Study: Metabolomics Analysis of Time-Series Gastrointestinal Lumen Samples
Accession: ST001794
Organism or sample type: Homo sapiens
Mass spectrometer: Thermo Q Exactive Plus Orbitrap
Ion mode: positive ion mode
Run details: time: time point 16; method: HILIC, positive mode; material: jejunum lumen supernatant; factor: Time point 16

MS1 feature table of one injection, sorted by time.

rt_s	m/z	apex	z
62	278.2696	3.9e5	-
62	109.1014	3.9e5	-
62	91.0544	3.9e5	-
62	192.1513	3.8e5	-
62	368.3165	3.7e5	-
62	128.1072	3.4e5	-
62	315.0980	3.2e5	-
62	175.1486	3.1e5	-
62	107.0857	3.1e5	-
62	93.0701	3.0e5	-
62	214.1805	2.8e5	-
63	292.2852	2.6e6	1
63	299.1395	1.1e6	1
63	200.1649	7.5e5	-
63	529.2094	7.3e5	1
63	398.3269	6.7e5	1
63	336.3267	4.9e5	1
63	249.2064	3.7e5	-
63	342.1012	3.1e5	-
63	227.1280	2.8e5	-
63	284.2957	2.7e5	-
63	310.3111	2.6e5	-
63	584.2641	2.0e6	-
63	354.3373	1.2e6	1
63	192.1388	1.1e6	1
63	403.3538	9.8e5	1
63	198.1493	8.9e5	-
63	336.3115	7.2e5	1
63	399.3952	5.6e5	-
63	288.2540	5.2e5	-
63	216.1599	4.3e5	-
63	233.2118	4.0e5	-
63	442.3535	3.0e5	-
64	368.2801	1.1e6	1
64	239.1283	6.2e5	-
64	305.2118	4.8e5	-
64	163.0757	4.3e5	-
64	323.2223	3.6e5	-
64	172.1335	3.2e5	-
64	358.1325	3.1e5	-
64	219.1957	3.0e5	-
64	256.2638	3.0e5	-
64	214.0710	2.9e5	-
64	188.1284	2.7e5	-
64	74.0965	2.2e6	-
64	458.3484	1.8e6	1
64	191.1798	1.2e6	1
64	360.3116	1.1e6	1
64	375.3224	6.2e5	-
64	352.3066	5.8e5	-
64	135.1171	5.2e5	-
64	297.1241	4.8e5	1
64	170.1178	4.2e5	-
64	297.2429	2.6e5	-
65	376.3066	9.4e5	-
65	214.0314	5.4e5	-
65	235.1546	5.3e5	-
65	424.1512	5.1e5	-
65	101.0599	4.0e5	-
65	274.1443	1.8e6	1
65	136.0219	1.2e6	-
65	221.1388	2.8e5	-
65	298.2746	2.7e5	-
66	285.1239	1.5e6	1
66	422.3746	8.3e5	1
66	502.3748	5.6e5	1
66	333.1453	4.3e5	-
66	200.2013	3.9e5	-
66	217.1626	3.6e5	-
66	273.1237	3.0e5	-
66	290.1030	3.4e5	-
66	285.2541	2.8e5	-
66	186.1857	2.6e5	-
67	257.2229	1.4e6	1
67	224.1860	1.1e6	-
67	180.1022	6.4e5	-
67	335.1608	6.2e5	1
67	131.1069	5.4e5	-
67	124.0872	5.1e5	-
67	73.0649	4.8e5	-
67	252.2176	4.5e5	-
67	256.2276	4.3e5	-
67	307.1295	4.1e5	-
67	211.0972	2.6e5	-
67	629.2256	1.6e6	1
67	225.1965	5.7e5	-
67	172.1699	4.1e5	-
67	149.0600	4.1e5	-
67	205.0977	2.7e5	-
68	212.0204	1.4e6	1
68	243.2072	4.9e5	-
68	242.2119	3.4e5	-
68	113.0599	4.5e5	-
68	211.1699	4.1e5	-
68	193.1592	3.3e5	-
68	236.1499	3.1e5	-
69	386.3095	4.5e5	-
69	259.2386	1.4e6	1
69	171.1495	1.2e6	1
69	432.2388	6.0e5	1
69	102.0915	5.5e5	-
69	149.1175	4.8e5	-
69	404.2075	3.9e5	-
69	387.1811	2.8e5	-
69	356.2436	2.8e5	-
69	183.1020	6.1e5	-
69	246.1704	4.2e5	-
69	329.1501	3.1e5	-
69	218.1392	2.7e5	-
70	200.1649	2.6e6	1
70	363.1557	3.0e5	-
70	210.1131	2.9e5	-
70	372.3480	1.2e6	1
70	245.2229	6.8e5	1
70	417.4056	4.2e5	-
71	214.1453	5.2e5	-
71	327.2650	4.5e5	-
71	309.2276	3.2e5	-
71	201.1602	3.2e5	-
72	303.1346	2.0e6	1
72	392.0653	4.9e5	-
72	227.1644	3.7e5	-
72	231.2070	3.6e5	-
72	364.1069	3.6e5	-
72	111.0917	6.6e5	-
72	242.1756	4.5e5	-
72	340.0856	3.5e5	-
72	273.0069	3.2e5	-
72	193.0499	3.1e5	-
72	77.0387	1.4e6	-
72	394.1327	5.8e5	1
72	471.3803	5.3e5	1
72	89.0599	4.6e5	-
72	179.0918	3.8e5	-
72	367.0127	3.8e5	-
73	152.1284	6.7e5	-
73	347.1609	4.9e5	1
73	196.1185	4.5e5	-
73	73.0649	3.7e5	-
73	214.1494	4.9e5	-
73	119.0687	3.0e5	-
73	232.1912	2.8e5	-
74	186.1492	1.2e6	-
74	217.1914	9.5e5	-
74	240.1446	8.3e5	-
74	109.1014	6.8e5	-
74	223.1182	5.9e5	-
74	155.1069	4.3e5	1
74	317.1866	3.8e5	-
74	285.1604	3.2e5	1
74	287.1396	1.4e6	1
74	119.1421	4.5e5	-
74	342.0979	3.4e5	1
75	94.0653	1.4e6	1
75	589.3025	8.4e5	-
75	588.2951	5.2e5	-
75	60.0447	8.6e5	-
75	590.3098	6.0e5	-
76	287.0227	3.3e5	-
76	347.1246	2.8e5	-
76	368.1169	1.2e6	1
76	158.1179	1.1e6	1
76	95.0857	5.2e5	-
76	288.1601	4.9e5	-
76	103.0059	4.6e5	-
76	196.0854	3.4e5	-
76	108.0810	2.6e5	-
77	193.1440	2.5e6	1
77	591.3180	7.9e5	1
77	238.2019	7.7e5	1
77	210.1706	6.9e5	-
77	117.0912	3.3e5	-
77	214.0307	5.1e5	-
77	218.1181	4.4e5	-
78	261.2544	6.4e5	-
78	451.1026	1.1e6	1
78	593.3335	3.4e5	1
78	462.1071	2.6e5	1
79	434.0759	2.5e6	1
79	329.1325	1.5e6	1
79	209.1388	4.4e5	-
79	417.0493	9.1e5	1
80	101.0793	6.0e5	-
80	404.1746	5.7e5	-
80	205.0977	3.5e5	-
80	272.2227	2.3e6	1
80	271.1118	1.9e6	1
80	102.1279	1.3e6	-
80	88.1123	8.7e5	-
80	254.2121	8.3e5	1
80	317.2805	7.0e5	-
80	418.1899	4.3e5	-
80	331.1293	4.1e5	1
80	202.1807	3.9e5	-
80	597.2719	3.4e5	1
80	315.1169	2.7e5	-
81	176.0015	2.8e5	-
81	208.0431	2.7e5	-
81	354.1192	2.1e6	1
81	337.0925	1.2e6	1
